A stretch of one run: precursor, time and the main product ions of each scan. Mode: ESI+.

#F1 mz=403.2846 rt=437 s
403.2805 100
283.2567 15
401.2722 13
85.0263 12
296.2851 9
148.0807 8
161.0345 7
153.1286 7
247.2452 7
331.1596 7

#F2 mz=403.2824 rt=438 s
403.2848 100
401.2815 11
255.2354 10
85.0263 9
339.2640 9
271.1867 7
326.7948 7
95.0804 6
163.1465 6
341.3064 6

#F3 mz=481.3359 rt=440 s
283.2632 100
284.2672 22
133.0857 20
89.0598 19
177.1114 5
221.1364 3
479.3355 3
175.0930 3
239.2341 2

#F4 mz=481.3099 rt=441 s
481.3074 100
283.2634 90
133.0847 21
89.0600 17
284.2671 17
177.1126 10
239.2365 6
221.1381 5
87.0438 3
479.3346 3

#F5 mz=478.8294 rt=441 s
283.2619 100
284.2644 18
89.0595 17
177.1098 17
133.0857 17
239.2402 4
221.1390 3
81.0692 2
95.0852 2
283.2083 2

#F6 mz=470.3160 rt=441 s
283.2627 100
284.2649 21
89.0592 10
285.2701 5
377.2103 5
133.0855 5
239.2348 4
470.3105 4
283.2171 4
109.1003 4

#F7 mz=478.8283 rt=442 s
283.2631 100
284.2675 19
89.0600 15
133.0858 12
177.1113 5
85.1026 5
239.2386 4
87.0434 3

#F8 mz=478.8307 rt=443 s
283.2636 100
89.0605 14
284.2683 13
133.0841 9
171.1412 8
177.1124 6
87.0457 6
90.0633 4
240.2405 4
470.3132 4

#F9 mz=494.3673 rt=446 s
255.2314 100
256.2351 18
494.3673 11
117.0528 7
309.2736 7
177.1068 6
102.0729 6
227.2052 5
124.0762 5
153.0797 4

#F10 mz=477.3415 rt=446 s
255.2307 100
256.2333 21
283.2632 21
81.0626 9
297.6725 9
365.1665 7
460.2988 7
115.0769 6
210.1039 6
460.3422 6

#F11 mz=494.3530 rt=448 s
283.2635 100
284.2673 58
255.2294 25
309.2794 17
133.0861 8
177.1093 5
89.0581 5
124.0847 4
175.0989 4
135.0814 3

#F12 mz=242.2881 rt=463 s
85.1006 100
149.1223 49
123.1087 39
233.0248 38
156.1746 27

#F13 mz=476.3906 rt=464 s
309.2783 100
283.2634 36
310.2820 29
459.3757 22
195.1240 13
133.0890 12
227.2060 12
474.3265 11
409.7608 10
297.2729 10

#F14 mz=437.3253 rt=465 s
437.3240 100
98.9847 42
137.0941 4
116.9926 4
267.1681 3
181.0055 2
319.1109 2
403.3257 2
298.2853 2
377.2607 2

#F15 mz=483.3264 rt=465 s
481.3501 100
483.3295 55
481.2617 4
480.3415 3
284.9016 2
387.2798 2
83.0844 2
463.3388 2

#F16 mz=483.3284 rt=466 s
481.3489 100
483.3285 65
480.3435 3
481.2910 3
480.4129 3
199.9657 3
481.4067 3
189.1154 2
465.3725 2
462.3370 2

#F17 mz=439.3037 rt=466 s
437.3190 100
439.3022 36
235.2396 9
437.1880 8
135.1183 7
156.1473 5
326.9253 5
351.1999 5
149.0549 5
380.2133 5

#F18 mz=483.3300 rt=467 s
481.3510 100
483.3339 67
480.3460 7
242.1212 4
463.3393 4
87.0453 3
361.3126 3
481.2818 3
318.2729 3
255.7786 3

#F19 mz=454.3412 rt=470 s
454.3475 100
98.9828 35
269.2288 22
439.3289 22
279.2042 20
120.0856 19
435.1030 19
161.1323 18
185.1337 18
370.8907 18

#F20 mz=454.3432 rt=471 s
454.3430 100
255.2184 16
133.0982 13
452.5185 13
220.1737 11
241.1895 11
146.1120 11
325.3311 11
177.1067 10
408.3261 10

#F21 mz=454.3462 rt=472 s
454.3486 100
157.0988 34
98.9885 25
283.7201 21
276.3320 19
325.2119 18
171.1357 18
439.3268 17
89.0605 16
333.2261 15

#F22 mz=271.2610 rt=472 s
138.0977 100
144.1327 92
253.1429 69
166.1247 62

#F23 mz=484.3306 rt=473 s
311.2933 100
267.2708 24
312.2911 21
171.1412 17
89.0606 13
177.1106 12
133.0850 12
97.1021 9
377.1978 8
109.1054 7

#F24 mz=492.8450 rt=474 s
311.2950 100
133.0861 22
89.0607 16
312.3004 16
177.1120 11
221.1405 3
199.1242 3
297.2833 3
227.1976 3
283.1710 3

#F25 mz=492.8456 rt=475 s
311.2945 100
312.2984 21
89.0599 18
133.0854 15
177.1094 7
131.0694 6
199.1302 4
210.1145 3
102.0710 3
155.0974 3

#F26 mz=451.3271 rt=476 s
311.2933 100
133.0854 30
312.2996 13
89.0576 12
177.1130 11
123.1206 5
165.1603 5
171.1387 5
221.1403 5
239.1490 4

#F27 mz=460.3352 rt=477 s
311.2946 100
312.3035 17
239.1507 12
133.0821 9
243.1551 8
99.1144 6
269.2087 6
313.2961 6
448.2662 6
83.0869 6

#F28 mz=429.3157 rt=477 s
311.2945 100
133.0880 50
89.0595 19
177.1107 19
312.2968 12
171.1342 9
313.3032 9
221.1334 8
311.2563 8
227.2055 7

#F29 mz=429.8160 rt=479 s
311.2935 100
133.0882 13
312.2960 10
89.0611 10
283.1694 8
177.1108 7
95.0891 7
97.1022 6
229.0087 5
256.2252 5

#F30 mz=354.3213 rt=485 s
331.3026 100
117.0740 28
354.3198 25
95.0149 18
313.2944 16
99.0614 14
131.0887 14
349.3100 11
295.2826 10
332.2986 9

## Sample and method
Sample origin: Homo sapiens
MS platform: maXis impact HD
Study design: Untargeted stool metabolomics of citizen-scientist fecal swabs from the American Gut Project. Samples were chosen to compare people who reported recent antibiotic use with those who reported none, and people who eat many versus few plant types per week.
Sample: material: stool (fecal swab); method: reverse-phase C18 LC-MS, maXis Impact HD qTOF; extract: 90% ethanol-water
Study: American Gut Phase 1 - Metabolomics
